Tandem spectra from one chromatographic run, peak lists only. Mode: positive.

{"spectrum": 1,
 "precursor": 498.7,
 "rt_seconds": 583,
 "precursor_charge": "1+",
 "msms": [[343.5, 39], [371.5, 35], [371.6, 34], [389.5, 38], [403.6, 50], [407.6, 30], [417.6, 41], [421.6, 36], [431.6, 57], [431.6, 49], [435.6, 30], [445.7, 34], [449.6, 29], [449.6, 100], [449.7, 54], [450.6, 41], [463.7, 66], [463.7, 66], [464.7, 32], [481.7, 59], [481.7, 41], [498.8, 31]]}

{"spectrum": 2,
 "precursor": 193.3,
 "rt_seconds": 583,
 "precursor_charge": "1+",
 "msms": [[55.1, 5], [67.1, 6], [79.1, 5], [81.2, 7], [91.1, 17], [93.2, 5], [105.2, 32], [119.2, 25], [131.2, 16], [133.2, 5], [147.3, 100], [149.2, 8], [165.3, 8], [175.3, 17], [193.3, 33]]}

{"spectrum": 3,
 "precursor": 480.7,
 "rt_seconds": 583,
 "msms": [[173.5, 50], [353.5, 36], [371.5, 41], [385.5, 45], [385.6, 38], [389.5, 37], [403.6, 51], [403.6, 36], [413.6, 43], [417.6, 33], [427.6, 41], [431.6, 68], [431.6, 49], [445.6, 64], [445.7, 100], [449.6, 41], [463.7, 78], [463.7, 82], [464.7, 35], [480.7, 41], [480.7, 35], [480.8, 44]]}

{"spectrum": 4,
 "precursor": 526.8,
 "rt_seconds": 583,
 "msms": [[399.6, 30], [417.6, 23], [431.6, 29], [431.6, 31], [445.6, 25], [459.6, 32], [459.7, 49], [473.7, 34], [477.6, 55], [477.7, 60], [478.7, 23], [490.8, 100], [491.7, 46], [491.7, 43], [491.8, 24], [491.8, 45], [492.7, 26], [509.7, 43], [509.7, 31], [510.7, 25], [526.8, 23], [526.8, 45]]}

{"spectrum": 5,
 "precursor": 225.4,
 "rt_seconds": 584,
 "msms": [[55.1, 7], [57.1, 8], [61.1, 14], [83.2, 11], [100.2, 34], [105.2, 8], [119.2, 6], [143.3, 12], [147.3, 24], [161.3, 5], [165.3, 7], [175.3, 6], [193.3, 17], [197.3, 13], [225.4, 21], [225.4, 100]]}

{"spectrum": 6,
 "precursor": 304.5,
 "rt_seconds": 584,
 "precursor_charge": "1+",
 "msms": [[81.2, 14], [95.2, 19], [107.2, 16], [122.2, 13], [149.3, 16], [167.3, 32], [173.3, 55], [191.3, 45], [201.3, 13], [209.4, 39], [219.4, 20], [223.4, 47], [237.4, 69], [255.4, 100], [269.4, 34], [304.6, 51]]}

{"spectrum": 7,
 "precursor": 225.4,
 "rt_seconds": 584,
 "msms": [[55.1, 6], [57.1, 7], [61.1, 12], [83.2, 13], [100.2, 33], [105.2, 7], [107.2, 5], [119.2, 6], [143.3, 11], [147.3, 24], [165.3, 6], [175.3, 6], [193.3, 16], [197.3, 12], [225.4, 20], [225.4, 100]]}

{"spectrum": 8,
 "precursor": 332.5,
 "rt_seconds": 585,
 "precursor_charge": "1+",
 "msms": [[95.1, 5], [111.2, 5], [135.2, 6], [149.2, 5], [167.2, 8], [191.3, 22], [205.3, 13], [209.3, 7], [215.3, 4], [223.4, 32], [233.3, 34], [251.4, 25], [265.4, 100], [266.4, 13], [283.4, 8], [297.5, 10], [332.6, 5]]}

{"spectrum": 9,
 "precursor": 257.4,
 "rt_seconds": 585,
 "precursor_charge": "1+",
 "msms": [[57.1, 23], [67.1, 6], [81.2, 9], [93.2, 6], [95.2, 11], [105.2, 7], [107.2, 13], [119.2, 7], [121.2, 14], [125.2, 17], [147.3, 7], [161.3, 21], [179.3, 10], [197.3, 81], [207.3, 6], [225.4, 100]]}

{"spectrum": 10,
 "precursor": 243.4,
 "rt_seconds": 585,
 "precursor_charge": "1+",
 "msms": [[81.2, 8], [91.1, 7], [97.2, 4], [105.2, 12], [119.2, 13], [121.2, 5], [123.2, 7], [133.2, 6], [147.3, 72], [149.2, 7], [165.3, 41], [175.3, 22], [193.3, 100], [211.3, 13], [225.4, 17], [229.4, 19]]}

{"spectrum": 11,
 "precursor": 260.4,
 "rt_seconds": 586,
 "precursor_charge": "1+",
 "msms": [[105.2, 6], [119.2, 6], [123.2, 5], [133.2, 4], [147.3, 50], [165.3, 32], [175.3, 16], [193.3, 100], [197.3, 6], [211.3, 18], [225.4, 30], [229.4, 43], [243.4, 25], [260.5, 6]]}

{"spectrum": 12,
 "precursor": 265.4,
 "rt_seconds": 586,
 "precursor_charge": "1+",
 "msms": [[107.2, 27], [111.2, 21], [135.2, 46], [137.2, 20], [145.2, 25], [149.2, 21], [159.3, 23], [187.3, 24], [191.3, 42], [205.3, 53], [215.3, 20], [224.2, 9], [225.4, 23], [225.4, 49], [233.3, 76], [247.4, 25], [265.4, 100], [265.5, 22]]}

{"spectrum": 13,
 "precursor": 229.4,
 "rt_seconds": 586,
 "msms": [[81.2, 13], [91.1, 9], [105.2, 16], [109.2, 7], [119.2, 14], [133.2, 14], [147.3, 72], [149.2, 12], [151.3, 9], [165.3, 46], [175.3, 12], [179.3, 7], [193.3, 100], [211.3, 22], [229.3, 9], [229.4, 17]]}

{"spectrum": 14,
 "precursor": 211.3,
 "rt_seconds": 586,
 "msms": [[55.1, 8], [81.2, 31], [97.1, 6], [97.2, 21], [105.2, 31], [107.2, 16], [109.2, 19], [115.1, 10], [119.2, 20], [120.0, 5], [129.1, 16], [133.2, 30], [137.2, 19], [147.1, 5], [147.3, 60], [151.3, 38], [165.3, 63], [169.3, 23], [175.3, 20], [179.3, 23], [193.3, 100], [211.3, 48]]}

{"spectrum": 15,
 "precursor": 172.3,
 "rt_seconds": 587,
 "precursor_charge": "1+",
 "msms": [[57.1, 13], [60.1, 19], [74.2, 3], [116.2, 25], [130.3, 20], [172.3, 100]]}

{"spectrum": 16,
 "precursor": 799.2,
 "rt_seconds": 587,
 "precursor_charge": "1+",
 "msms": [[173.5, 10], [173.5, 12], [288.6, 100], [289.6, 23], [799.2, 4]]}

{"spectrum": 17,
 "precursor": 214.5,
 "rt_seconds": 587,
 "msms": [[57.1, 13], [60.1, 9], [71.2, 4], [116.2, 8], [117.2, 9], [130.3, 4], [131.3, 9], [172.3, 25], [173.3, 100], [214.5, 18]]}

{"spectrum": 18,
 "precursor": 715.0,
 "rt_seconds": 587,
 "msms": [[173.5, 21], [244.5, 10], [288.6, 100], [289.6, 19]]}

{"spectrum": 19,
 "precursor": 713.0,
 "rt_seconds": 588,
 "msms": [[106.2, 4], [173.5, 9], [173.5, 18], [244.5, 15], [288.6, 100], [289.6, 25], [713.0, 4], [713.2, 5]]}

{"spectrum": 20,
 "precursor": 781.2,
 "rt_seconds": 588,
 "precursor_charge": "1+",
 "msms": [[244.5, 11], [288.6, 100], [289.6, 21], [501.7, 5]]}

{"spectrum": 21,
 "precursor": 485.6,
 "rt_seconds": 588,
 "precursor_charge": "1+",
 "msms": [[81.2, 13], [95.2, 15], [107.2, 10], [121.2, 14], [139.2, 9], [277.5, 9], [291.5, 13], [293.5, 14], [339.6, 11], [359.5, 8], [391.6, 7], [419.6, 11], [437.6, 8], [437.6, 17], [450.7, 4], [451.6, 11], [451.7, 6], [468.7, 5], [469.7, 10], [485.6, 100], [485.7, 12], [485.7, 7]]}

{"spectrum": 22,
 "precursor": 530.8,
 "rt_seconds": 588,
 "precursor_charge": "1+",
 "msms": [[161.3, 42], [171.3, 43], [183.3, 45], [403.5, 49], [403.6, 42], [421.6, 44], [431.6, 49], [445.6, 45], [449.6, 52], [449.6, 45], [463.7, 67], [464.7, 42], [480.8, 53], [481.6, 92], [481.7, 73], [482.7, 42], [495.7, 82], [513.7, 72], [513.8, 52], [530.7, 51], [530.8, 41], [530.8, 100]]}

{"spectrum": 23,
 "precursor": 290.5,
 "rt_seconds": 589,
 "msms": [[57.1, 5], [85.1, 5], [88.2, 7], [106.2, 11], [107.2, 7], [111.2, 10], [121.2, 6], [125.2, 10], [135.3, 8], [145.2, 7], [163.3, 37], [191.3, 6], [195.3, 20], [209.3, 18], [241.4, 27], [290.6, 100]]}

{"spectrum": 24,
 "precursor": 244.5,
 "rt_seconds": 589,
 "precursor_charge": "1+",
 "msms": [[57.1, 18], [62.1, 22], [71.2, 10], [85.2, 5], [194.3, 1], [244.5, 100]]}

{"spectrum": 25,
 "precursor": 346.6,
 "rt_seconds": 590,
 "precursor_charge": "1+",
 "msms": [[115.2, 41], [201.3, 100], [205.3, 24], [219.4, 85], [227.3, 20], [229.3, 55], [233.4, 29], [237.3, 33], [241.5, 24], [243.5, 29], [247.4, 87], [265.4, 33], [265.4, 34], [269.4, 21], [279.4, 73], [287.4, 28], [329.5, 27], [346.7, 47]]}

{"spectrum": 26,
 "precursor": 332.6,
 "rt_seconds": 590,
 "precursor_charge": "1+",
 "msms": [[70.1, 3], [88.2, 23], [129.2, 3], [149.2, 4], [150.3, 8], [187.3, 3], [205.3, 5], [223.4, 4], [255.4, 3], [265.4, 7], [270.5, 22], [273.4, 5], [283.4, 3], [301.5, 3], [315.5, 3], [332.6, 100]]}

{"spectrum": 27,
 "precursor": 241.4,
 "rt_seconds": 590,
 "msms": [[67.1, 15], [79.1, 15], [81.2, 9], [85.1, 11], [93.2, 10], [97.2, 11], [111.2, 61], [121.2, 21], [125.2, 61], [135.3, 27], [143.2, 9], [145.2, 18], [163.3, 100], [191.3, 18], [209.3, 25], [241.5, 52]]}

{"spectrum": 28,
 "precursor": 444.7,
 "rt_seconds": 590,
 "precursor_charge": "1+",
 "msms": [[206.2, 7], [275.4, 9], [289.4, 10], [303.4, 11], [317.5, 15], [335.5, 15], [345.5, 10], [345.5, 21], [349.5, 12], [363.5, 14], [367.5, 12], [377.5, 18], [377.6, 18], [395.6, 34], [409.6, 19], [409.6, 11], [427.6, 14], [444.7, 7], [444.7, 100]]}

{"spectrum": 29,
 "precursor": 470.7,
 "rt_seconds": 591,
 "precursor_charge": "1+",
 "msms": [[73.1, 55], [87.1, 8], [145.2, 100], [146.2, 6], [343.5, 8], [361.5, 9], [371.5, 6], [375.6, 9], [389.5, 7], [393.6, 7], [403.6, 14], [403.6, 6], [421.6, 9], [421.6, 17], [435.6, 11], [435.7, 7], [453.6, 7], [453.7, 14], [453.8, 9], [454.7, 5]]}

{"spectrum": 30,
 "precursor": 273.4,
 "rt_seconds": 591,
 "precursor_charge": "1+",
 "msms": [[67.1, 19], [79.1, 8], [81.2, 11], [85.1, 18], [93.2, 6], [111.2, 29], [119.2, 6], [121.2, 23], [125.2, 32], [135.3, 30], [145.2, 23], [163.3, 100], [191.3, 19], [195.3, 38], [209.3, 33], [241.4, 12]]}

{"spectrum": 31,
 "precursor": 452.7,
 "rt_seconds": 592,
 "msms": [[283.4, 22], [325.5, 29], [329.5, 28], [343.5, 30], [347.5, 28], [357.5, 47], [361.5, 25], [371.6, 23], [375.6, 40], [385.5, 46], [389.6, 100], [403.5, 22], [403.6, 79], [417.6, 83], [417.6, 32], [435.6, 95], [435.7, 33], [452.7, 40], [452.7, 14]]}

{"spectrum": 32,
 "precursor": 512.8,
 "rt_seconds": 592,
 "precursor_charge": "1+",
 "msms": [[73.1, 63], [131.2, 100], [145.2, 44], [369.5, 42], [387.6, 57], [401.6, 42], [405.6, 44], [415.6, 52], [419.6, 50], [433.6, 43], [433.6, 57], [437.6, 45], [447.6, 51], [447.6, 78], [465.6, 88], [465.7, 90], [466.6, 54], [466.7, 46], [479.7, 76], [479.7, 92], [480.7, 44], [497.7, 50]]}

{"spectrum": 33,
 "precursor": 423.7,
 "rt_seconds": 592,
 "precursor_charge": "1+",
 "msms": [[240.5, 100], [241.5, 13], [423.7, 18]]}

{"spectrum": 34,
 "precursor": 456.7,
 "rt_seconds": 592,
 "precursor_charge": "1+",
 "msms": [[173.5, 31], [193.3, 46], [329.5, 45], [347.5, 61], [361.5, 48], [365.5, 29], [375.5, 41], [379.6, 47], [389.5, 54], [389.6, 54], [393.6, 28], [407.6, 100], [407.6, 56], [421.6, 74], [421.6, 55], [439.6, 67], [439.7, 35]]}

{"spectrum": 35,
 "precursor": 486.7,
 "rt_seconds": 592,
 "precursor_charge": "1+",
 "msms": [[271.4, 26], [299.4, 27], [317.5, 31], [345.5, 31], [359.5, 39], [377.5, 40], [387.5, 30], [391.6, 51], [405.6, 38], [409.6, 32], [419.6, 56], [419.6, 43], [433.7, 18], [437.6, 29], [437.6, 100], [437.7, 32], [438.6, 34], [451.6, 53], [451.7, 35], [469.7, 31], [486.8, 21]]}

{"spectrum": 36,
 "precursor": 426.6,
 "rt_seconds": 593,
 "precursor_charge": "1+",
 "msms": [[173.5, 27], [271.4, 41], [289.4, 26], [299.4, 37], [317.5, 46], [331.5, 53], [345.5, 32], [349.5, 50], [359.5, 60], [363.5, 37], [377.5, 100], [377.6, 30], [391.6, 68], [391.6, 47], [409.6, 90], [409.6, 29]]}

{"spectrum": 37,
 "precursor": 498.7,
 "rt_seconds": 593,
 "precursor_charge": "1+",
 "msms": [[169.3, 27], [173.5, 58], [341.5, 31], [345.5, 27], [355.5, 32], [373.5, 37], [391.6, 34], [401.6, 39], [405.6, 28], [405.6, 42], [419.6, 49], [433.6, 54], [433.7, 35], [447.6, 28], [451.6, 57], [451.6, 100], [451.7, 23], [452.6, 50], [465.7, 65], [466.7, 30], [483.7, 29], [484.7, 29]]}

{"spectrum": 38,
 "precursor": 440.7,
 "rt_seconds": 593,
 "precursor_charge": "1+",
 "msms": [[285.4, 32], [313.5, 34], [317.5, 24], [327.5, 26], [331.5, 39], [345.5, 51], [359.5, 28], [363.5, 37], [373.5, 60], [377.6, 27], [391.5, 25], [391.6, 100], [405.6, 80], [405.6, 30], [409.6, 25], [423.6, 82], [423.7, 13], [440.7, 13]]}

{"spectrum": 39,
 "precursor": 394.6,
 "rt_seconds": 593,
 "msms": [[95.2, 40], [257.4, 33], [299.5, 55], [303.4, 35], [317.5, 51], [317.5, 80], [327.5, 52], [331.5, 35], [345.5, 44], [345.5, 80], [359.5, 73], [363.5, 34], [363.5, 36], [377.5, 61], [377.6, 100], [394.6, 33]]}

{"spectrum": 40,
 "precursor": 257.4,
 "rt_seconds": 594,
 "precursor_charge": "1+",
 "msms": [[71.1, 8], [81.2, 11], [93.2, 8], [95.1, 46], [95.2, 11], [97.2, 9], [99.1, 13], [119.2, 13], [147.3, 9], [175.3, 14], [193.4, 8], [207.3, 65], [221.4, 8], [225.4, 100], [239.4, 8], [257.4, 19]]}

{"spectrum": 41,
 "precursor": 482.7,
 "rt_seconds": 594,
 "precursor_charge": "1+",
 "msms": [[327.5, 33], [355.5, 37], [359.5, 29], [369.5, 30], [373.5, 51], [387.6, 53], [391.6, 29], [401.6, 30], [405.6, 45], [415.6, 50], [415.6, 43], [429.7, 37], [433.6, 33], [433.6, 100], [433.7, 31], [434.6, 31], [447.6, 86], [447.7, 60], [465.6, 36], [465.7, 92], [465.7, 40], [466.7, 29]]}

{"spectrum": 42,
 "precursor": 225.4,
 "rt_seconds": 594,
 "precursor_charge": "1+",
 "msms": [[55.1, 6], [55.1, 17], [71.1, 17], [81.2, 27], [91.1, 17], [93.2, 18], [95.1, 100], [95.2, 17], [97.2, 38], [105.2, 20], [118.1, 7], [119.2, 17], [141.1, 6], [147.3, 29], [165.3, 18], [184.4, 22], [207.3, 72], [225.4, 82], [225.4, 49]]}

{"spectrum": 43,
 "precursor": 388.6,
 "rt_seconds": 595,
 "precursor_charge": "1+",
 "msms": [[107.2, 19], [135.2, 11], [145.2, 19], [167.2, 50], [191.3, 30], [223.4, 21], [261.4, 17], [261.4, 30], [279.4, 25], [289.4, 82], [290.4, 19], [303.5, 22], [321.5, 100], [322.5, 19], [329.5, 18], [339.5, 35], [339.5, 23], [353.5, 30], [388.7, 48]]}

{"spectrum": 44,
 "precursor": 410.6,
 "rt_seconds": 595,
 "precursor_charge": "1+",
 "msms": [[193.2, 14], [273.4, 30], [283.4, 32], [287.4, 28], [301.4, 51], [315.5, 49], [319.5, 39], [333.5, 48], [343.5, 50], [347.5, 27], [347.5, 32], [361.5, 35], [361.5, 80], [375.6, 73], [379.6, 37], [393.5, 29], [393.6, 100]]}

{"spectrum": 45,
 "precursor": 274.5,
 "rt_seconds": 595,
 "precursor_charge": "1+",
 "msms": [[57.1, 7], [81.2, 4], [95.1, 13], [125.2, 5], [161.3, 5], [179.3, 5], [197.3, 29], [207.3, 24], [225.4, 100], [239.4, 7], [274.5, 15]]}

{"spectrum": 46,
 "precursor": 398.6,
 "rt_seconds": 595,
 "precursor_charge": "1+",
 "msms": [[111.2, 38], [243.4, 31], [289.4, 35], [289.4, 47], [303.5, 59], [307.5, 45], [317.5, 39], [321.5, 35], [321.5, 53], [331.5, 63], [335.5, 32], [349.5, 45], [349.5, 100], [363.5, 65], [381.5, 33], [381.6, 78], [398.7, 31]]}

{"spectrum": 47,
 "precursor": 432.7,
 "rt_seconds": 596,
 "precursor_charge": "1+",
 "msms": [[136.2, 100], [173.5, 36], [177.3, 33], [203.3, 24], [291.4, 25], [305.4, 34], [323.5, 26], [351.5, 40], [355.5, 33], [365.5, 25], [383.5, 61], [397.6, 32], [401.6, 27], [415.6, 38], [415.6, 66], [432.6, 43], [432.7, 29], [432.7, 62]]}

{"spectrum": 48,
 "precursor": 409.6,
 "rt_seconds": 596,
 "msms": [[243.4, 36], [257.4, 40], [271.4, 40], [299.4, 37], [301.4, 38], [315.5, 65], [317.5, 45], [331.5, 49], [333.5, 60], [343.5, 53], [361.5, 80], [375.6, 95], [377.5, 54], [393.5, 39], [393.6, 100], [409.6, 77]]}

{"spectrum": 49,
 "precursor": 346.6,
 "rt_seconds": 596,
 "msms": [[85.1, 23], [163.2, 12], [173.3, 16], [201.3, 32], [219.4, 35], [229.3, 12], [247.4, 53], [251.4, 28], [261.4, 39], [265.4, 18], [279.4, 100], [280.4, 15], [293.5, 21], [311.5, 16], [346.5, 14], [346.6, 15], [346.7, 6]]}

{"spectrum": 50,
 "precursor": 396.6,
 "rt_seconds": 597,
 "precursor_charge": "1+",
 "msms": [[273.4, 34], [277.4, 52], [287.4, 48], [293.4, 37], [301.4, 36], [305.4, 37], [305.5, 44], [319.5, 49], [329.5, 46], [347.5, 63], [347.5, 75], [361.5, 34], [361.6, 73], [379.6, 100], [379.6, 73], [396.6, 35]]}

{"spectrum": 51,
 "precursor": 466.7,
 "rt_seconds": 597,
 "msms": [[311.5, 24], [329.5, 23], [339.5, 29], [353.5, 27], [357.5, 42], [371.6, 44], [385.6, 23], [389.6, 43], [399.6, 55], [403.6, 25], [417.6, 44], [417.6, 82], [431.6, 88], [431.7, 30], [432.6, 24], [435.6, 26], [449.6, 42], [449.7, 84], [450.7, 20], [466.7, 20], [466.7, 29], [466.8, 100]]}

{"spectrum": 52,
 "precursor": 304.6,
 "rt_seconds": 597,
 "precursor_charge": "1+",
 "msms": [[58.1, 11], [71.2, 10], [74.1, 18], [85.2, 5], [86.1, 3], [113.2, 10], [118.2, 6], [122.2, 41], [129.1, 6], [157.3, 3], [173.5, 3], [231.4, 3], [245.4, 5], [245.4, 4], [256.5, 5], [287.4, 6], [304.6, 100]]}

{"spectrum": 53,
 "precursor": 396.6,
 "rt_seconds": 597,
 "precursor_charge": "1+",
 "msms": [[277.4, 45], [287.4, 46], [293.4, 37], [301.4, 37], [305.4, 32], [305.5, 38], [311.5, 38], [319.5, 45], [325.5, 32], [329.5, 39], [347.5, 51], [347.5, 67], [361.6, 89], [379.6, 100], [379.6, 77], [396.6, 32]]}

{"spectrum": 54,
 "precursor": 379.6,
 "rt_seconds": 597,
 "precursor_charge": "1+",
 "msms": [[126.1, 27], [149.2, 100], [191.3, 44], [203.3, 66], [227.3, 49], [250.3, 46], [255.4, 47], [273.4, 50], [287.4, 60], [293.4, 41], [311.5, 40], [329.5, 52], [345.5, 45], [361.6, 82], [363.5, 67], [379.5, 56], [379.6, 57]]}

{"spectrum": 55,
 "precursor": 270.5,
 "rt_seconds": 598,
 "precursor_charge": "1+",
 "msms": [[57.1, 10], [71.2, 5], [81.2, 3], [85.2, 3], [88.2, 13], [93.2, 3], [95.2, 5], [97.2, 3], [109.2, 4], [111.2, 3], [133.2, 3], [135.3, 5], [175.3, 20], [221.4, 3], [239.4, 3], [270.5, 100]]}

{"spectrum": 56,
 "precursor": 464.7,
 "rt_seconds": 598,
 "msms": [[191.3, 31], [337.5, 30], [355.5, 38], [369.5, 49], [373.5, 34], [383.6, 28], [387.6, 49], [397.6, 41], [401.6, 30], [401.6, 36], [411.6, 32], [415.6, 88], [415.6, 45], [429.6, 70], [429.7, 79], [433.6, 55], [447.6, 100], [447.7, 66], [464.7, 32], [464.7, 58], [464.7, 43]]}

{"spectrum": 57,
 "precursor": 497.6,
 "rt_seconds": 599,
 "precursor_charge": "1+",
 "msms": [[81.2, 8], [85.1, 10], [89.1, 16], [93.2, 21], [95.2, 8], [105.2, 9], [119.2, 11], [133.2, 11], [133.2, 11], [141.2, 13], [147.3, 10], [289.5, 16], [290.5, 9], [403.6, 9], [431.6, 8], [449.6, 20], [449.7, 7], [463.7, 12], [463.7, 8], [481.7, 12], [481.7, 7], [497.7, 100]]}

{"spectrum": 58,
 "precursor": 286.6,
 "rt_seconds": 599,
 "msms": [[57.1, 8], [71.2, 5], [86.1, 28], [100.2, 9], [111.2, 4], [113.2, 47], [268.5, 100], [269.5, 5], [286.6, 50], [286.6, 5]]}

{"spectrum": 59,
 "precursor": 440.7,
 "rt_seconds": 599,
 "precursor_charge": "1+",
 "msms": [[271.4, 28], [285.4, 30], [313.5, 44], [327.5, 27], [331.5, 45], [345.5, 58], [359.5, 36], [363.5, 44], [373.5, 71], [377.6, 28], [387.6, 27], [391.5, 25], [391.6, 100], [405.6, 90], [423.6, 28], [423.6, 88], [440.7, 15]]}

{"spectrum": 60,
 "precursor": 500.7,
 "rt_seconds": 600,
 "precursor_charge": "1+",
 "msms": [[123.2, 16], [173.5, 41], [231.3, 17], [341.5, 16], [373.5, 25], [387.6, 20], [391.6, 28], [401.6, 22], [405.6, 18], [419.6, 27], [423.6, 24], [433.6, 35], [433.7, 25], [434.6, 17], [451.6, 30], [451.6, 55], [452.6, 24], [465.7, 31], [465.7, 36], [483.7, 22], [484.7, 20], [500.8, 100]]}

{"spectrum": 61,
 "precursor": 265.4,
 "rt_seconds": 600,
 "msms": [[55.1, 7], [81.2, 22], [93.2, 22], [109.2, 34], [123.2, 34], [127.2, 35], [137.2, 94], [137.2, 24], [159.3, 30], [205.3, 50], [219.4, 31], [233.3, 22], [237.4, 24], [247.4, 42], [247.4, 29], [265.4, 100], [265.4, 26]]}

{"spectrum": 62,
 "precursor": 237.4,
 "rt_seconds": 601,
 "msms": [[55.1, 17], [69.1, 7], [81.2, 22], [83.1, 33], [95.2, 22], [97.2, 19], [107.2, 27], [111.2, 100], [119.2, 32], [121.2, 33], [125.2, 23], [131.2, 19], [159.3, 27], [173.1, 9], [177.3, 22], [177.3, 34], [205.3, 24], [219.4, 24], [237.4, 42]]}

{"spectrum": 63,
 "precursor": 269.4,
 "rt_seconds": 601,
 "msms": [[81.2, 15], [83.1, 18], [93.2, 12], [95.2, 17], [97.2, 12], [107.2, 17], [111.2, 100], [115.2, 5], [121.2, 17], [159.3, 15], [167.3, 47], [173.3, 13], [201.3, 14], [219.4, 16], [233.4, 11], [237.4, 22], [255.4, 47]]}

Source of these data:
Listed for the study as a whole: Synechococcus, environmental samples
Mass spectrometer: Orbitrap ID-X
Sample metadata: method: Orbitrap ID-X, positive mode, MS2; extract: PPL solid-phase extraction
Project: DOM Interlab-LCMS 2021 - lab13
